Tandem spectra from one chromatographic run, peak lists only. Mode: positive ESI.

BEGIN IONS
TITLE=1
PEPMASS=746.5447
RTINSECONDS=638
181.0882 173
195.1044 268
209.1151 109
361.7683 93
363.2508 99
415.2802 101
445.2565 116
453.3810 101
475.3339 115
476.3720 95
489.3307 218
489.3553 999
489.3712 438
490.3630 113
503.3651 144
546.4201 107
551.5129 150
565.5190 149
573.4802 153
573.5055 124
587.4890 126
587.5258 138
END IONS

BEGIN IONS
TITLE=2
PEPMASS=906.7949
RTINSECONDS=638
283.2635 999
284.2551 56
284.2706 131
311.2951 677
312.2912 73
312.3040 51
368.2187 58
END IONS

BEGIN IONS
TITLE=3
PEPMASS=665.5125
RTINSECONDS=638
195.1299 83
249.1847 80
283.2418 95
283.2637 999
295.1211 69
310.1454 86
311.1061 83
311.2860 606
311.3071 470
312.2982 78
327.1224 118
355.3820 98
378.7971 112
379.2503 78
397.7865 123
477.4724 106
498.4699 83
565.5772 72
581.1685 230
599.0930 83
628.5364 233
632.4724 75
END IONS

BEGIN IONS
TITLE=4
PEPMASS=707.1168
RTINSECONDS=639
169.0464 473
200.9795 426
212.8900 331
249.1548 379
283.2669 583
310.2900 379
311.2941 999
311.3139 899
340.2205 410
382.3004 599
429.6818 379
434.3426 426
450.3778 615
455.3513 363
504.1729 363
507.2686 363
519.3415 457
561.4734 410
564.3773 394
667.9118 347
668.6169 441
673.4789 379
END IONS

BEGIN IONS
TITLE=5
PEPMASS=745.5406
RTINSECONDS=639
181.0778 137
195.0873 99
195.0998 443
397.3316 68
443.3463 64
467.3596 69
475.3406 374
489.3589 999
490.3476 93
490.3620 160
490.3786 74
491.3691 106
503.3715 296
565.5294 205
566.5170 87
573.4839 305
574.5116 81
587.5053 78
588.5044 94
707.6118 140
731.3411 69
745.5367 74
END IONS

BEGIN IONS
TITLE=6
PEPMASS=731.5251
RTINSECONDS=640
153.0497 209
153.0668 240
303.2393 147
355.2845 142
446.4516 262
447.3125 999
448.2994 191
449.3330 187
452.3035 187
453.3581 422
462.3371 213
464.0199 315
475.3290 550
475.3527 434
476.3478 151
503.3903 142
551.5087 182
579.5398 967
580.5411 913
588.5043 204
601.5121 977
601.5391 244
END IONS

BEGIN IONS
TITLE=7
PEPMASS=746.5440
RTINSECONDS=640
181.0850 233
195.0887 122
195.1015 165
461.3326 107
467.3773 275
475.3448 155
476.3499 118
477.3749 94
489.3579 999
490.3500 82
491.3514 113
491.3690 153
503.3780 129
551.5000 167
551.5211 165
552.5255 99
560.5309 99
565.5197 91
573.4932 146
574.5141 92
588.5012 110
624.9512 107
END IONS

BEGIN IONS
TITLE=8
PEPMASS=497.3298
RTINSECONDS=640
212.1376 999
215.1847 558
218.8757 511
230.1881 488
283.0766 441
289.1344 441
312.1651 441
343.1529 511
353.2675 674
367.3028 511
376.3136 441
394.3817 930
418.3771 511
419.2844 720
439.8288 465
442.3910 697
457.3376 883
459.3338 465
467.7320 465
487.7962 697
487.8651 534
491.6989 720
END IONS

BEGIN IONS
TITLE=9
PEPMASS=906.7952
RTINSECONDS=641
283.2623 999
284.2673 196
311.2948 598
312.2870 48
END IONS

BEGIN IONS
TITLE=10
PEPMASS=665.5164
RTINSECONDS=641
245.7908 51
269.2374 64
283.2659 982
311.2953 999
312.2964 261
315.1842 72
335.3563 51
351.2222 53
352.2529 51
355.3759 53
371.9003 91
408.2337 49
435.3042 78
438.9960 85
495.3800 64
523.3033 97
575.4471 59
628.5685 138
629.5829 85
631.5460 70
655.4426 53
655.8405 70
END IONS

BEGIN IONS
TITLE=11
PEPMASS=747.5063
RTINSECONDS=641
195.0944 336
267.0822 206
394.8841 233
475.3362 275
476.3443 460
476.3659 336
487.4238 220
489.3609 261
490.3562 999
491.3831 288
492.4671 227
495.3317 309
504.3720 261
552.5101 261
565.9144 240
566.5616 199
587.5605 192
588.5000 316
588.5384 220
617.4853 199
652.8012 302
732.1385 220
END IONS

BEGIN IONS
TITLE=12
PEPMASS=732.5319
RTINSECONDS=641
153.0465 427
153.0559 236
222.2257 233
440.3463 278
447.3062 999
447.3563 184
450.3466 148
454.3744 247
461.3238 197
462.3255 139
475.3400 878
477.3768 157
573.4839 175
579.5291 426
579.5587 209
580.5484 372
588.5208 175
601.5151 831
601.5404 244
602.5190 577
671.5046 157
687.5444 327
END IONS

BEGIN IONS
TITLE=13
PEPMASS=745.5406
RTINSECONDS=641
181.0814 216
195.0999 219
236.2408 171
250.2274 162
307.7784 100
454.3729 112
467.3714 134
467.3868 121
475.3336 164
489.3425 229
489.3596 999
490.3629 632
537.5011 150
551.5052 157
573.4657 178
573.4934 222
573.5137 257
574.4888 146
574.5161 98
587.5027 349
707.5236 162
707.5970 128
END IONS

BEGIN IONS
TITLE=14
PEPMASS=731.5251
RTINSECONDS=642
183.1804 157
201.7712 157
239.2344 139
305.1829 150
421.2714 234
425.3210 137
434.3040 209
447.3048 199
447.3181 500
453.3566 209
461.3285 209
475.3146 165
475.3401 999
476.3459 145
477.3450 289
487.3642 143
579.5270 271
580.5410 370
601.4991 514
601.5255 673
602.5367 297
693.5883 183
END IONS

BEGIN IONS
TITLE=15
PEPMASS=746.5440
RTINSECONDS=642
181.0891 330
195.0998 495
195.1238 121
239.2400 129
322.1816 145
447.2993 93
467.3804 173
468.3919 423
475.3357 387
489.3333 170
489.3584 999
489.3738 454
490.3478 100
491.3814 93
492.3792 102
503.3646 199
551.4854 173
551.5132 338
552.5105 223
566.5306 119
573.4754 119
616.5535 131
END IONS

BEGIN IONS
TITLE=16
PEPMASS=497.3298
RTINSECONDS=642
175.0177 599
234.0889 524
243.1958 449
249.1492 599
283.1855 449
285.2781 599
305.3313 999
312.0255 524
313.2705 824
339.2224 549
357.2573 999
399.2934 574
420.2643 674
455.2929 449
457.2928 500
457.3175 474
467.2237 599
472.4938 449
END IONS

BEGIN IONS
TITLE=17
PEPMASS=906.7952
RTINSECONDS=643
283.2643 999
284.2591 41
284.2691 124
311.2953 439
311.3113 121
312.3008 141
END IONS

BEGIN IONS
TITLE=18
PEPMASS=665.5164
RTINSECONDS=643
283.2344 75
283.2651 780
284.2621 49
311.3002 999
312.2953 81
335.2204 50
395.3465 59
491.3566 44
495.3820 61
526.3517 45
647.6127 71
END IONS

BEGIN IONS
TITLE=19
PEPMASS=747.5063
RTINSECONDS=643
196.1004 288
283.2533 251
387.2901 335
391.3237 363
393.7905 251
456.3008 419
463.3299 363
467.3652 253
468.3408 279
485.1936 372
489.3542 984
489.3769 336
490.3519 999
490.3644 529
490.3855 363
491.3603 772
503.3629 353
538.4777 260
566.5281 605
568.7103 400
573.4808 530
588.5077 772
END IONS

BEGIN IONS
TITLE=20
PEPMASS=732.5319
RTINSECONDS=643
153.0519 152
251.1395 115
305.2217 240
391.2491 141
437.0956 130
439.3498 174
447.3133 999
448.2825 122
448.3174 292
461.3252 289
475.3408 209
475.3654 429
476.3431 181
491.3768 166
576.4262 155
579.5278 481
580.5438 352
601.5363 244
602.5295 300
603.3734 118
717.6316 207
732.5422 133
END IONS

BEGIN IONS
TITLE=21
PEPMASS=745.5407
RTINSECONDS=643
181.0877 104
182.0839 42
195.1030 285
209.1162 84
320.2368 56
421.3998 54
449.2713 66
467.3746 258
475.3414 78
480.0036 49
489.3574 999
489.3936 139
490.3525 97
490.3689 162
497.0824 49
505.3773 42
551.5125 176
552.5008 50
552.5152 40
565.5160 112
573.4753 55
END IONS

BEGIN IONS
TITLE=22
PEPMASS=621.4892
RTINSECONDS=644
581.3769 562
584.5308 550
621.4803 999
END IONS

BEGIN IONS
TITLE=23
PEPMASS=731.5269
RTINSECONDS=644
153.0556 375
195.1038 216
267.2416 230
294.2676 150
309.2658 230
381.3626 314
425.3362 162
447.3111 999
453.3562 202
462.6998 178
475.3372 178
475.3573 779
579.5345 558
579.5627 202
593.7434 174
601.5044 238
601.5276 863
602.0626 291
602.5134 342
603.5187 197
634.9795 145
659.5532 408
END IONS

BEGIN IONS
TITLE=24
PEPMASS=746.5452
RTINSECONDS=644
195.0998 411
210.1269 146
461.3260 79
467.3757 250
468.3778 110
475.3318 162
475.3534 137
476.3476 146
489.3585 999
489.3904 99
490.3548 186
490.3824 213
551.5004 154
565.5294 189
566.5200 86
573.4630 119
573.4986 218
574.4958 96
587.4965 96
637.3797 152
638.4283 92
746.5511 120
END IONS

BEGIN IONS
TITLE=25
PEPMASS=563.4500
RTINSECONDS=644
178.0807 433
283.2630 377
289.1287 396
293.2957 452
300.2921 566
308.3762 396
310.1772 415
310.2769 547
395.2151 396
396.2285 415
420.3263 660
424.6698 603
429.3428 678
433.2927 999
439.8183 396
441.1267 415
441.7845 471
484.0692 754
497.0916 396
522.2249 396
525.4479 452
563.4507 754
END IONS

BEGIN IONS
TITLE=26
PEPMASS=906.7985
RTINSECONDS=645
255.2339 105
283.2609 999
283.2703 416
284.2680 232
311.2966 682
312.2951 111
312.3091 50
END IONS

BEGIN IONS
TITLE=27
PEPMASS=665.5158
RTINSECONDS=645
283.2649 999
305.7782 62
311.2970 968
313.1528 50
406.2691 45
467.8161 43
628.5839 78
665.5131 93
END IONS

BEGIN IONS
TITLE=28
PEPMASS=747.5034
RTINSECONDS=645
195.0995 793
196.0972 272
281.2544 306
291.2464 426
339.7606 240
361.2776 267
445.3265 220
466.2375 660
469.3790 260
475.3241 602
476.3171 246
490.3358 246
490.3646 999
491.3478 273
492.3649 253
552.5116 246
573.2448 240
574.5032 486
588.5030 413
602.4209 494
625.9728 246
675.4819 233
END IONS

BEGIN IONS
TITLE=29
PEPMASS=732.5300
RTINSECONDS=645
153.0504 228
197.0735 169
197.0821 196
311.1223 187
399.3056 146
424.2626 173
425.3369 233
447.3139 817
448.3204 205
475.3350 187
475.3546 192
486.3014 214
538.4996 169
552.5298 301
579.5208 512
579.5449 999
580.5340 212
601.5235 899
602.5242 406
615.5452 146
700.5983 141
721.0184 246
END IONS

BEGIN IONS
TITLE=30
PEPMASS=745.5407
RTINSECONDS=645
181.0840 186
195.0948 405
239.2391 91
461.3161 106
461.3322 82
467.3736 104
468.3959 87
475.3368 154
476.3433 152
481.4156 91
489.3382 246
489.3633 999
490.3657 362
503.3789 245
551.5271 84
553.5441 87
565.5333 180
565.5777 82
573.4922 349
574.4747 137
587.4989 178
588.4930 154
END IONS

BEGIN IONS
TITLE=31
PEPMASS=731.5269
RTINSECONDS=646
153.0514 849
332.6978 254
349.2746 143
407.2723 179
425.3278 143
426.3351 230
447.3177 999
453.3575 270
461.3322 206
464.8060 155
475.3344 508
475.3574 436
483.5836 139
491.3675 190
503.3740 341
531.4073 206
579.5308 234
579.5596 698
580.5315 222
580.5519 163
601.5210 980
602.5086 353
END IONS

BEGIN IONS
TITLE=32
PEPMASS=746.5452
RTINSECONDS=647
181.0814 59
181.0938 135
195.0980 316
223.1362 54
239.2477 57
419.2951 55
467.3765 104
468.3708 111
475.3513 104
489.3540 999
490.3525 192
490.3727 277
491.3300 72
551.4867 73
551.5189 191
552.5105 108
560.5204 70
565.5203 119
566.5172 51
573.4937 84
588.5001 138
591.4869 72
END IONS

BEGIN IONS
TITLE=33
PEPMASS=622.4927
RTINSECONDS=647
193.0820 701
350.9067 631
417.3460 596
478.0048 859
506.4808 684
622.4963 999
END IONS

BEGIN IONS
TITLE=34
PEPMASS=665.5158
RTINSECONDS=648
283.2637 999
311.2959 883
312.2950 72
338.3365 42
443.7583 47
628.5586 48
END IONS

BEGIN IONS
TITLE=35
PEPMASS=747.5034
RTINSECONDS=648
239.2448 190
271.1672 292
418.3500 224
427.1805 197
468.3255 204
475.3463 177
476.3503 809
489.3549 999
490.3581 272
490.3762 265
491.3768 360
504.3703 245
519.3865 211
525.6399 190
545.4401 456
565.4930 197
566.5426 218
573.4995 177
574.4874 442
588.5106 924
704.5938 319
709.6069 245
END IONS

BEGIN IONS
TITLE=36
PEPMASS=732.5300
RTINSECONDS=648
153.0593 163
187.1033 172
205.0932 159
425.3213 180
447.3055 362
447.3263 999
448.3128 167
453.3637 219
467.3814 189
475.3445 575
476.3510 159
477.3560 160
503.3722 120
539.4759 142
565.5736 129
579.5386 880
601.5404 296
602.5291 159
613.2808 172
668.6202 142
680.0424 142
717.7342 133
END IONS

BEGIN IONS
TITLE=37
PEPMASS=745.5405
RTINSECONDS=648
181.0862 139
195.0986 449
235.2391 57
404.9750 69
421.3328 73
453.3431 58
467.3630 110
467.3820 123
475.3178 62
475.3358 99
475.3514 78
476.3351 55
489.3470 323
489.3631 999
490.3510 195
490.3708 156
503.3646 87
517.3995 59
551.5157 108
573.5035 136
587.4909 57
588.5046 72
END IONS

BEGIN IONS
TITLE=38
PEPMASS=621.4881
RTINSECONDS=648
589.3589 845
606.6283 999
END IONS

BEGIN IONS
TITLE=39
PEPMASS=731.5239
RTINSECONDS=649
154.0577 181
389.9995 185
425.3291 293
425.3432 149
447.3044 606
448.3111 304
448.3266 546
475.3390 999
475.3603 182
475.4051 149
476.3575 403
477.3077 208
579.5181 594
579.5511 500
580.5345 289
580.5540 171
601.5031 432
601.5262 613
601.5507 194
602.5367 194
614.5861 240
705.5056 154
END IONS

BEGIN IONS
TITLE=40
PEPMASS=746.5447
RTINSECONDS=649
181.0627 53
195.0991 59
462.3222 69
467.3946 65
475.3407 51
489.3588 999
490.3716 263
503.3670 66
503.4266 75
551.5176 99
573.4964 108
587.4966 54
588.5267 43
589.5096 47
690.4597 40
744.0118 52
END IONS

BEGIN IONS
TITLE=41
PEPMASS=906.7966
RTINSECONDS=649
283.2636 999
284.2643 170
311.2982 617
312.2997 118
END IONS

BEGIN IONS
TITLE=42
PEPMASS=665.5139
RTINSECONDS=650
283.2630 750
284.2734 58
311.2943 999
492.4008 42
END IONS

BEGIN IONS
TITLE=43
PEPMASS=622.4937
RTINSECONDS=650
455.1858 999
617.6505 877
END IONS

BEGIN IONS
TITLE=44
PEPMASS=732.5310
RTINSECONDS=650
153.0528 131
193.1215 114
226.1139 178
284.7466 131
380.8990 121
399.4226 148
439.3612 145
447.3020 210
447.3152 135
448.3064 138
453.3536 151
454.3645 128
475.3482 168
505.3207 121
512.7728 124
514.9103 148
579.5443 280
581.5344 124
582.5642 158
601.5219 999
602.5107 141
664.3053 158
END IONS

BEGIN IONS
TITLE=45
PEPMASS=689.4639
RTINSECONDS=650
168.1041 320
183.1817 307
207.1365 474
255.2346 551
325.1737 564
378.3360 295
405.2444 397
408.2844 999
410.3618 410
435.3064 359
447.3161 538
452.5325 359
469.2809 384
473.9747 320
481.1270 269
485.2213 448
523.4781 423
529.3599 269
533.4081 410
646.4675 397
653.5080 307
689.4712 660
END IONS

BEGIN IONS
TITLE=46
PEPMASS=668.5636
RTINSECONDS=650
283.2642 999
284.2572 57
284.2697 166
311.2943 708
312.3008 118
668.5641 42
END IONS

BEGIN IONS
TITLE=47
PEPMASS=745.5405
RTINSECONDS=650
195.0939 85
195.1015 158
195.1105 121
462.3369 73
463.3643 135
467.3630 83
468.3670 79
475.3405 294
476.3460 121
477.3553 79
489.3579 999
490.3585 390
490.3808 85
503.3904 79
551.4974 82
551.5229 74
565.5171 139
573.4760 89
573.5035 130
574.4841 77
587.5093 156
588.5008 74
END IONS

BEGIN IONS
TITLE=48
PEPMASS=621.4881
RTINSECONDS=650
547.4331 999
END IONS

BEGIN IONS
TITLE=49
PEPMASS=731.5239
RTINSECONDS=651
181.0860 151
267.0848 160
349.2723 155
409.4221 141
411.3117 267
419.3000 267
425.3283 325
447.2964 505
447.3167 646
448.3090 340
461.3113 151
475.3463 999
490.3893 141
495.5817 160
537.4763 136
579.5364 865
590.1886 141
591.6517 253
601.5099 460
601.5284 555
636.8198 141
717.5712 593
END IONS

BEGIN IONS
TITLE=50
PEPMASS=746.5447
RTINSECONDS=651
181.0858 94
182.0842 57
195.0979 348
209.1114 69
364.1992 156
458.3275 58
461.3330 86
463.3332 71
467.3575 55
467.3716 128
475.3451 289
476.3454 148
489.3604 999
490.3717 96
518.5145 68
551.4984 142
565.5034 109
565.5170 219
573.4972 176
587.5067 145
588.5175 102
606.6965 69
END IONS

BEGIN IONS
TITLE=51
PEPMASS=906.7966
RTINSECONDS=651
283.2623 999
284.2588 54
284.2708 134
311.2955 547
312.2979 115
END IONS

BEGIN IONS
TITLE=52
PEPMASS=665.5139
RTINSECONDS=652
283.2641 999
284.2564 79
295.1183 77
311.2924 611
311.3047 384
312.2980 46
END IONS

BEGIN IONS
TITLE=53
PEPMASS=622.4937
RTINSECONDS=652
357.2007 999
385.1837 587
417.4983 487
606.6263 450
620.6891 450
END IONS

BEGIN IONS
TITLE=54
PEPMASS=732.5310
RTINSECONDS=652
153.0494 336
232.9165 225
295.2623 225
447.3108 712
475.3326 727
476.3501 371
476.3666 235
477.3182 199
504.3782 220
531.4018 225
579.5321 999
579.5798 319
580.5419 199
601.4882 261
601.5262 697
602.5135 396
602.5375 356
615.4091 235
615.5359 204
628.5549 256
694.5527 303
715.6047 272
END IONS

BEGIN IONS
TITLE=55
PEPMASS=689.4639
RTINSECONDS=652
177.1173 545
197.0824 581
205.1887 399
275.1667 654
305.1374 527
310.2830 581
333.2863 508
405.2376 436
407.2593 508
439.3421 436
477.3325 436
495.4000 708
497.3861 999
505.2966 527
516.4297 436
517.4053 835
517.4330 508
537.4916 418
544.5054 472
574.0284 418
583.4194 436
643.4688 436
END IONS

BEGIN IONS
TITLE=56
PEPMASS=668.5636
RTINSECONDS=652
283.2639 976
283.2746 419
284.2694 145
311.2921 999
312.2998 288
313.3080 56
END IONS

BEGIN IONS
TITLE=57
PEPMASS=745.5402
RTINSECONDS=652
181.0797 130
181.0894 111
195.0944 308
195.1066 292
262.1501 88
461.3267 98
467.3605 81
475.3381 142
476.3506 132
489.3522 999
489.3729 534
489.9161 88
490.3509 436
490.3729 246
491.3594 218
517.3791 137
551.5235 75
573.4885 180
574.4893 89
587.5054 213
629.1288 75
671.5972 80
END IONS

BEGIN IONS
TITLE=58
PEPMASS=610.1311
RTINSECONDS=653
221.0839 297
222.0832 79
266.9989 336
267.9991 57
269.0011 41
281.0547 180
282.0497 65
283.0507 73
355.0700 999
356.0754 353
357.0563 73
357.0695 141
400.9937 58
END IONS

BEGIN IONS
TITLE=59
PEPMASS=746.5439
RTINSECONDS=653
195.0998 970
209.1199 207
293.2120 159
321.2363 176
336.1711 159
347.0698 180
453.3564 173
461.3010 152
462.3305 197
467.3982 211
475.3294 304
475.3535 361
476.3293 149
489.3523 942
489.3719 999
490.3416 339
491.3652 145
503.3699 159
551.5154 488
552.5065 364
573.4908 651
575.4902 166
END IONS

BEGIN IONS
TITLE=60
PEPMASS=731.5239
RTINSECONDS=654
175.0240 135
179.1812 179
209.1176 91
355.0744 97
377.3060 101
419.2909 104
420.2870 129
447.3058 628
448.3120 192
449.3732 88
475.3307 233
475.3528 260
490.8297 157
552.5209 295
558.9944 104
578.4673 91
579.5443 999
580.5107 116
601.5087 157
601.5434 241
602.5272 199
691.3015 113
END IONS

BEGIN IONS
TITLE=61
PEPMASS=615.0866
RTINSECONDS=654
225.0691 621
226.9531 666
267.0191 777
269.0000 999
270.0185 555
270.2444 755
304.6666 666
327.9618 755
329.1055 688
357.1904 555
361.2313 777
361.9275 511
366.4464 599
403.9825 643
509.7205 577
569.4183 533
574.5581 599
599.5110 821
603.0824 621
603.7142 843
605.3096 533
606.9895 732
END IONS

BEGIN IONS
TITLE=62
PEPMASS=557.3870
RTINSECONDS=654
154.0602 727
199.1684 545
200.1298 605
283.2623 817
302.2332 727
311.2911 575
312.9632 696
345.1999 636
405.3017 545
414.7780 545
430.3156 575
431.3049 575
455.3030 575
477.3010 848
503.2065 727
508.7389 636
513.3768 605
516.4015 636
517.3714 878
519.0992 727
527.2999 999
554.7889 727
END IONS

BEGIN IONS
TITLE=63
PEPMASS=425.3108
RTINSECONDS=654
254.0997 140
286.2519 119
309.2831 999
309.3048 80
311.2893 182
342.2774 101
344.2656 91
366.0394 259
383.1736 110
383.1832 169
385.1476 84
385.1769 498
386.1934 269
END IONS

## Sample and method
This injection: method: UPLC-QTOF DDA MS/MS, 1 uL injection; run type: blank
Project: Zostera 171106 CDWpeak 150-1200mz
MassIVE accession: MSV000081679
